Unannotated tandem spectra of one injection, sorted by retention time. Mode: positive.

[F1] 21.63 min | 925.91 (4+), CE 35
1196.65 999 / 897.61 953 / 1185.86 822 / 889.45 684 / 901.36 513 / 1183.06 423 / 1147.10 369 / 1118.24 361 / 1190.92 336 / 840.44 318

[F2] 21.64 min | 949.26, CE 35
903.57 999 / 884.49 541 / 930.91 383 / 816.46 335 / 834.35 315 / 904.99 216 / 714.80 191 / 380.22 187 / 751.01 148 / 469.01 75

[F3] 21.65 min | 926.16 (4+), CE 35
1197.18 999 / 901.64 504 / 897.81 485 / 1186.06 448 / 875.06 411 / 889.97 380 / 1147.69 346 / 888.74 330 / 893.49 287 / 1141.85 282

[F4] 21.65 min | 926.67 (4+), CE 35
1197.58 999 / 1186.31 960 / 897.55 574 / 898.30 559 / 893.53 493 / 1147.79 443 / 889.70 393 / 891.21 388 / 1196.95 373 / 1164.41 363

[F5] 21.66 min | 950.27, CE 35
923.40 999 / 932.47 135 / 935.63 117 / 599.72 107 / 355.18 94 / 593.32 70 / 914.30 63 / 740.50 54 / 918.24 51

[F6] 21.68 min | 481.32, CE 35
371.34 999 / 445.15 986 / 463.20 336 / 303.26 212 / 427.23 142

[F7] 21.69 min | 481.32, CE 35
445.12 999 / 371.20 900 / 463.18 284 / 427.17 188 / 303.22 141

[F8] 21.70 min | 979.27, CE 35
949.87 999 / 958.19 827 / 961.32 554 / 641.52 460 / 929.38 387 / 442.96 375 / 924.83 245 / 606.69 199 / 946.82 188 / 815.56 158

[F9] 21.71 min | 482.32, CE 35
446.15 999 / 372.29 742 / 464.32 305 / 428.24 241 / 371.20 151 / 304.34 125 / 463.61 68 / 303.39 66 / 454.22 31

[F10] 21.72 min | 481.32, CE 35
445.19 999 / 371.16 852 / 463.24 331 / 303.24 153 / 427.34 141

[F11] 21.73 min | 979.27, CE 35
913.38 999 / 917.75 664 / 819.14 316 / 817.14 74

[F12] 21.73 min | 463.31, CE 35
427.18 999 / 301.25 588 / 445.24 450 / 409.30 391 / 303.26 74 / 299.26 51 / 329.19 44

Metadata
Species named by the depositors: Spinacia oleracea
MS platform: LTQ-FT (Thermo Fisher Scientific)
Run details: organism: Spinacia oleracea; tissue: leaf; cultivar: Wasesaradaakari
Study: Comparison of leaf metabolites among spinach varieties
Repository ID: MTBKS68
